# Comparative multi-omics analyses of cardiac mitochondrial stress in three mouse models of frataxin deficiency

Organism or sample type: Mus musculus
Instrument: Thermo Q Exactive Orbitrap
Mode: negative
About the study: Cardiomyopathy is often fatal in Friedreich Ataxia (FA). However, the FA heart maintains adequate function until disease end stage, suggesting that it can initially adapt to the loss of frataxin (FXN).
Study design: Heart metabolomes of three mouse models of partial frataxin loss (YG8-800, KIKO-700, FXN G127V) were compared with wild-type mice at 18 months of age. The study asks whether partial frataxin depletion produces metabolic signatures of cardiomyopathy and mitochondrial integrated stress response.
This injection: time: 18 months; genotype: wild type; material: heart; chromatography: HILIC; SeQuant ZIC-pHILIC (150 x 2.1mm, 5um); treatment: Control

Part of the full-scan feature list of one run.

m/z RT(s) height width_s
201.113 902 1.9e4 125
190.995 902 1.9e4 20
85.029 904 2.3e5 12
152.996 904 3.6e4 140
481.977 904 3.0e4 21
442.974 905 3.7e4 28
485.199 905 2.9e4 18
191.003 906 4.2e4 11
212.979 906 2.4e4 54
480.930 908 4.0e4 30
138.056 908 3.0e4 75
314.906 909 2.0e4 38
323.146 912 6.7e4 17
304.061 913 1.7e5 12
205.035 914 1.2e5 14
152.072 914 2.3e4 231
256.236 914 2.0e4 249
216.928 917 8.8e4 37
114.936 917 7.4e4 10
175.025 917 4.5e4 12
243.075 917 2.7e4 20
145.104 917 2.0e4 12
265.057 918 1.4e5 17
347.060 918 4.8e4 18
309.105 918 3.3e4 16
385.016 918 2.8e4 18
336.887 918 2.5e4 26
123.045 918 2.4e4 185
198.918 918 2.0e4 44
227.101 920 1.6e5 21
209.030 920 4.3e4 89
185.090 920 2.6e4 14
444.069 921 7.4e4 13
313.186 921 5.2e4 14
319.064 921 4.3e4 21
177.032 921 3.4e4 46
203.057 921 3.2e4 21
146.095 921 3.0e4 14
241.086 921 2.7e4 24
154.975 922 8.3e4 85
466.051 922 4.1e4 10
145.092 922 2.6e4 13
254.913 922 2.2e4 40
145.094 922 2.0e4 5
239.140 923 5.2e4 281
560.044 923 2.8e4 13
154.928 923 2.7e4 43
250.145 923 2.1e4 207
582.026 925 2.2e4 8
484.049 926 1.6e5 12
604.007 926 2.6e4 10
114.936 929 7.3e4 16
127.076 929 2.0e4 189
154.966 930 1.3e5 17
132.868 930 2.7e4 26
119.025 930 2.0e4 58
464.098 931 9.8e4 11
119.030 931 3.5e4 50
174.947 935 1.3e5 84
119.031 935 3.4e4 25
147.020 937 8.0e4 300
149.024 937 3.4e4 292
386.033 937 2.6e4 11
316.023 937 2.2e4 11
149.988 937 2.0e4 72
105.038 942 2.2e4 178
271.081 943 1.1e5 20
375.066 943 3.8e4 22
208.935 945 1.2e5 79
293.063 945 1.0e5 21
347.216 945 4.5e4 13
179.035 946 4.3e4 391
231.063 946 3.7e4 20
156.078 946 3.0e4 16
185.118 946 2.2e4 175
97.029 946 2.1e4 75
451.201 946 1.9e4 13
131.083 947 2.0e5 18
369.198 947 6.5e4 14
174.102 947 5.2e4 18
234.872 947 4.9e4 21
195.086 947 3.4e4 17
154.947 947 3.1e4 33
209.081 947 3.1e4 17
277.089 947 3.0e4 21
485.026 947 2.3e4 18
258.082 947 2.2e4 16
313.931 947 2.0e4 25
337.111 949 6.7e4 22
114.936 949 6.4e4 13
238.870 949 5.7e4 24
242.873 949 3.2e4 21
236.870 949 3.1e4 22
240.871 950 8.6e4 20
237.871 950 5.1e4 21
119.039 950 3.7e4 118
156.895 950 2.0e4 15
235.954 951 1.2e5 26
210.932 951 5.6e4 59
156.005 951 4.2e4 185
98.967 951 3.8e4 106
239.871 951 3.7e4 16
119.030 951 3.3e4 48
162.893 951 2.3e4 21
419.114 951 2.2e4 21
391.040 951 2.0e4 17
579.027 958 1.3e5 13
289.010 958 4.7e4 12
601.009 958 2.5e4 12
185.045 959 2.3e4 186
114.936 960 6.6e4 127
521.983 960 4.3e4 43
170.997 962 6.1e4 112
252.924 963 3.9e4 30
371.974 966 2.3e4 35
248.023 967 3.3e4 19
119.038 969 7.8e4 5
494.866 969 2.1e4 113
233.030 970 1.2e5 115
271.105 970 3.1e4 281
145.014 971 4.4e4 27
298.932 973 3.4e4 90
150.001 975 3.0e4 32
178.015 975 2.2e4 182
272.895 975 2.1e4 67
192.030 975 2.0e4 74
141.023 975 1.9e4 16
328.925 978 1.6e5 152
352.105 978 4.2e4 158
408.890 978 3.8e4 101
430.873 978 3.5e4 68
406.902 979 1.3e5 108
139.007 979 2.2e4 67
292.958 981 7.8e4 131
171.030 981 4.6e4 27
312.903 982 2.1e4 107
350.861 985 6.5e4 35
196.895 985 4.8e4 31
394.906 985 3.1e4 82
470.895 985 2.0e4 94
426.022 987 2.3e5 5
297.973 987 1.6e5 9
168.005 987 1.0e5 5
174.041 987 6.5e4 9
239.077 987 2.5e4 19
102.056 989 2.1e5 185
159.103 989 2.1e4 215
121.031 990 7.1e4 291
194.896 990 2.6e4 23
132.900 990 2.1e4 71
176.895 990 2.0e4 59
141.011 991 2.3e4 105
235.011 991 2.3e4 47
219.175 994 2.2e4 7
250.948 996 7.3e4 150
150.001 997 3.3e4 27
293.176 997 2.0e4 162
196.903 998 1.8e5 70
114.934 998 1.1e5 78
118.927 998 6.2e4 81
274.881 998 5.5e4 43
216.854 998 5.4e4 27
196.984 998 4.1e4 32
194.897 998 3.0e4 70
192.911 1000 2.2e5 71
273.883 1000 1.3e5 40
488.906 1000 2.4e4 100
294.831 1000 2.1e4 21
136.892 1001 1.2e5 66
135.895 1001 4.2e4 60
120.035 1001 2.4e4 173
313.931 1001 2.1e4 47
270.889 1002 3.8e4 35
434.928 1004 4.3e4 128
141.011 1005 3.1e4 24
260.976 1008 1.1e5 132
174.955 1010 2.7e4 121
173.957 1012 4.3e4 148
342.979 1013 2.1e4 81
282.958 1014 1.0e5 94
122.025 1018 2.1e5 120
119.031 1020 3.0e4 20
446.964 1021 3.9e4 78
150.001 1025 2.9e4 11
194.046 1026 2.0e4 157
364.961 1028 7.7e4 85
100.986 1028 4.3e4 82
388.892 1028 4.2e4 97
116.934 1030 2.8e4 8
372.014 1030 2.0e4 13
264.039 1032 1.9e4 101
291.027 1034 3.6e4 199
150.001 1034 2.8e4 15
286.974 1036 4.7e4 74
370.881 1036 2.1e4 86
117.929 1037 2.4e5 85
127.004 1037 7.6e4 208
122.025 1039 2.1e5 20
118.918 1039 4.4e4 137
119.030 1039 3.0e4 12
